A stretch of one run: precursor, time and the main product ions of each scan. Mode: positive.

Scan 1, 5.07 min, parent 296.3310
149.0232 (999), 296.3319 (354), 279.1595 (181), 205.0872 (156), 121.0287 (32)

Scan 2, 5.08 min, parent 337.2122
59.0626 (999), 337.2121 (711), 279.0924 (50), 81.0715 (42), 95.0874 (27), 71.0879 (23), 57.0739 (23), 109.1009 (23), 267.2652 (22)

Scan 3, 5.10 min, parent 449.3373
449.3362 (999), 59.0632 (486), 379.3750 (82), 378.3742 (12)

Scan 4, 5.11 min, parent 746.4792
356.3883 (999), 746.4792 (867), 591.3956 (105), 237.1636 (82), 471.3022 (81), 235.1476 (61), 265.1623 (61), 383.2400 (58), 621.4045 (56), 487.3358 (54), 397.2535 (45), 338.3784 (37), 485.3141 (35), 501.3139 (31), 413.2531 (31), 603.3885 (27), 633.4078 (27), 133.1008 (24), 251.1814 (24), 515.3503 (24), 473.3160 (24), 630.4498 (24), 249.1605 (21), 621.4259 (21), 589.5032 (21), 385.2551 (21), 369.2455 (20), 267.1704 (20)

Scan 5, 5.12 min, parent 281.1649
151.0282 (999), 150.0257 (844), 149.0224 (558), 281.1679 (275), 207.0933 (165), 206.0910 (110), 121.0276 (53), 205.0845 (48), 122.0340 (35), 123.0335 (29)

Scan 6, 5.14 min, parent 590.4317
312.3627 (999), 573.4213 (772), 88.1112 (387), 447.2580 (379), 573.3921 (343), 312.3319 (190), 291.2410 (183), 89.0582 (169), 441.3257 (150), 121.0664 (118), 93.0731 (69)

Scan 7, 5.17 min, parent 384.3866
384.3874 (999), 367.3648 (124), 282.3158 (94), 296.2937 (86), 366.3740 (45), 298.3112 (24), 302.1446 (19), 366.4099 (19), 313.3152 (16), 62.0630 (14), 310.3046 (13), 72.0818 (8), 326.3327 (8), 296.3345 (7), 59.0526 (6), 310.3283 (5)

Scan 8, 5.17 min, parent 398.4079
380.4268 (999), 398.4022 (533), 381.3696 (196), 59.0638 (99), 381.3828 (89), 338.3468 (77), 380.3802 (61), 340.3788 (48), 363.3636 (40), 363.2022 (40), 269.2466 (34), 342.3216 (29), 310.3003 (28), 366.3738 (20)

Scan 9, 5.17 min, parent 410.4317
322.3084 (999), 392.4254 (710), 393.3842 (680), 339.3389 (89), 393.2940 (85), 336.3277 (73), 149.0246 (62), 59.0629 (61), 150.0282 (47), 132.1373 (40), 72.0814 (32), 151.0241 (29), 62.0625 (27), 392.3537 (24), 112.1128 (22)

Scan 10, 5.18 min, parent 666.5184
608.4643 (999), 666.5109 (451), 590.4598 (72), 184.0751 (68), 340.3560 (30)

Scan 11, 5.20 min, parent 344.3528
327.0793 (999), 344.3526 (727), 282.3124 (121), 98.9839 (84), 327.2052 (74), 327.0053 (72), 215.0242 (59), 327.3467 (53), 303.1385 (48), 327.2458 (46), 153.0681 (40), 233.0301 (32), 284.2889 (28), 327.3608 (28), 250.9972 (27), 174.9928 (26), 327.2901 (25)

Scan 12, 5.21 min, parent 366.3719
88.1132 (999), 366.3738 (224), 284.3365 (28), 279.0905 (25)

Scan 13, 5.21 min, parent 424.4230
366.3723 (999), 282.3186 (510), 407.3953 (428), 382.3641 (258), 282.3314 (157), 59.0646 (156), 406.3946 (133), 267.2698 (109), 312.3282 (94), 298.2963 (92), 336.3206 (74), 137.1253 (63), 406.4503 (54), 364.3594 (51), 364.3958 (25), 284.2858 (23)

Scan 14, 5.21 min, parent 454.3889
413.2645 (999), 454.3916 (465), 301.1400 (59), 437.4458 (48), 370.3307 (29), 324.3259 (27), 282.3183 (22)

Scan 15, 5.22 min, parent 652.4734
652.4673 (999), 88.1132 (119), 301.1420 (75), 312.3275 (56), 313.3286 (50), 284.3298 (40), 285.3338 (37), 369.3925 (34), 549.3392 (25), 617.5327 (22), 635.3895 (17), 368.3956 (16), 634.5883 (10), 59.0635 (9), 634.5337 (7), 313.2719 (7), 312.3520 (7), 312.3669 (7), 396.2919 (6), 71.0612 (6), 340.3785 (5), 313.3581 (5)

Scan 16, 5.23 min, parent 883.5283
883.5244 (999), 623.5068 (125), 698.5211 (115), 825.5471 (12), 283.0239 (12), 285.0341 (10), 865.5029 (8), 823.4698 (8), 622.4933 (8), 283.0132 (7), 697.5157 (7), 601.4998 (6), 697.5357 (6), 821.5074 (6), 284.0164 (6), 621.4783 (5), 313.2679 (5)

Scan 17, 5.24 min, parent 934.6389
934.6409 (999), 749.4259 (203), 693.3649 (109), 527.2993 (97), 637.2988 (80), 731.4178 (77), 805.4900 (71), 581.2427 (53), 471.2396 (45), 675.3546 (41), 415.1730 (41), 619.2889 (32), 861.5466 (27), 563.2325 (23), 639.4203 (22), 583.3595 (16), 787.4893 (14), 899.6017 (13), 843.5582 (6), 876.5581 (5)

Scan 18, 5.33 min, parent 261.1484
98.9774 (999), 158.9967 (680), 244.1170 (621), 160.0370 (377), 159.0357 (313), 226.1163 (299), 160.0058 (283), 152.1035 (184), 141.0080 (177), 184.1001 (135), 99.9743 (50)

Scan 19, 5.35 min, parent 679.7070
340.3583 (999), 679.7116 (249), 184.0730 (40)

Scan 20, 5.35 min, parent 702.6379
312.3627 (999), 184.0730 (543), 185.0757 (99)

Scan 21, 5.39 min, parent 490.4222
490.4218 (999), 165.0907 (484), 473.3076 (256), 361.1905 (187), 320.3011 (147), 417.2644 (113), 305.1374 (84), 249.0819 (79), 429.3835 (75), 473.3326 (72), 100.1102 (61), 463.4970 (56), 473.3941 (48), 429.3651 (45), 282.3197 (34), 388.3090 (32), 473.3506 (26)

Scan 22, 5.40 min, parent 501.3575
445.2894 (999), 389.2257 (927), 441.3359 (352), 277.0982 (199), 313.3691 (169), 483.3756 (105)

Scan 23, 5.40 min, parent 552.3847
552.3881 (999), 237.1640 (355), 251.1776 (225), 503.3550 (193), 473.3237 (176), 59.0641 (117), 281.1938 (107), 353.2198 (100), 249.1666 (96), 267.1737 (90), 312.3627 (73), 235.1484 (72), 131.0859 (70), 355.2406 (47), 535.5057 (38), 221.0763 (35), 341.0257 (25), 314.3693 (24), 520.3498 (23), 476.2077 (22), 234.1409 (20), 223.0555 (20), 281.0441 (17), 265.1574 (16), 145.1071 (16), 129.0659 (15), 119.0850 (15), 115.0515 (14), 371.0877 (13), 312.3822 (12), 297.0956 (11), 58.0700 (10), 175.1120 (9), 517.5043 (8)

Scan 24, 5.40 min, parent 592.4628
313.3647 (999), 314.3676 (592), 312.3638 (555), 322.1590 (33)

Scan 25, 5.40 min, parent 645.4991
645.4996 (999), 627.4936 (136), 367.3748 (115), 313.3763 (80), 413.2650 (61), 279.1569 (60), 367.3613 (58), 515.4200 (55), 482.4265 (53), 457.4002 (51), 205.0829 (43), 457.4174 (39), 59.0615 (37), 399.2827 (24)

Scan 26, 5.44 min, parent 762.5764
704.5179 (999), 762.5714 (802), 577.5115 (243), 184.0722 (142), 576.5078 (60), 575.4902 (20)

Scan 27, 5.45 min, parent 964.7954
964.8016 (999), 312.3629 (471), 947.7055 (20)

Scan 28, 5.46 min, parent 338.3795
338.3776 (999), 59.0620 (58), 60.0639 (17), 60.0828 (17), 321.3247 (10), 97.1005 (9), 256.2599 (9), 69.0718 (8), 321.3080 (8), 57.0736 (6), 320.3259 (6), 135.1194 (5), 303.3034 (5), 279.1697 (5), 111.0798 (5)

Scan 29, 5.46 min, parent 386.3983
386.3983 (999), 368.3541 (309), 298.3070 (153), 282.3104 (146), 369.1265 (93), 369.3437 (73), 326.3393 (58), 280.3014 (58), 368.3945 (36), 270.2834 (29), 354.3740 (22), 308.3474 (21), 351.3264 (16), 88.1117 (16), 144.1344 (14), 61.0307 (14), 227.2562 (13), 369.3796 (11), 369.3986 (11), 327.0781 (11), 297.2951 (10), 277.2181 (10), 326.3637 (8), 70.0648 (7)

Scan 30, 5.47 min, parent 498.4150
463.3776 (999), 165.0906 (703), 498.4198 (597), 211.0948 (345), 193.0850 (236), 440.4439 (70), 137.0949 (55), 463.4451 (35), 109.1014 (34), 481.3919 (25), 481.4257 (25), 372.9683 (23), 312.3610 (21)

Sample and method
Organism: Mus musculus
Study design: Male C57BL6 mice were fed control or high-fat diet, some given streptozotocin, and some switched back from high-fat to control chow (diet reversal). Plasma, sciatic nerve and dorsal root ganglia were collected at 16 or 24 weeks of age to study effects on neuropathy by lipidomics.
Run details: time: 24 weeks of age; material: sciatic nerve; strain: C57BL/6; treatment: high-fat diet, diet reversed to control
Dataset: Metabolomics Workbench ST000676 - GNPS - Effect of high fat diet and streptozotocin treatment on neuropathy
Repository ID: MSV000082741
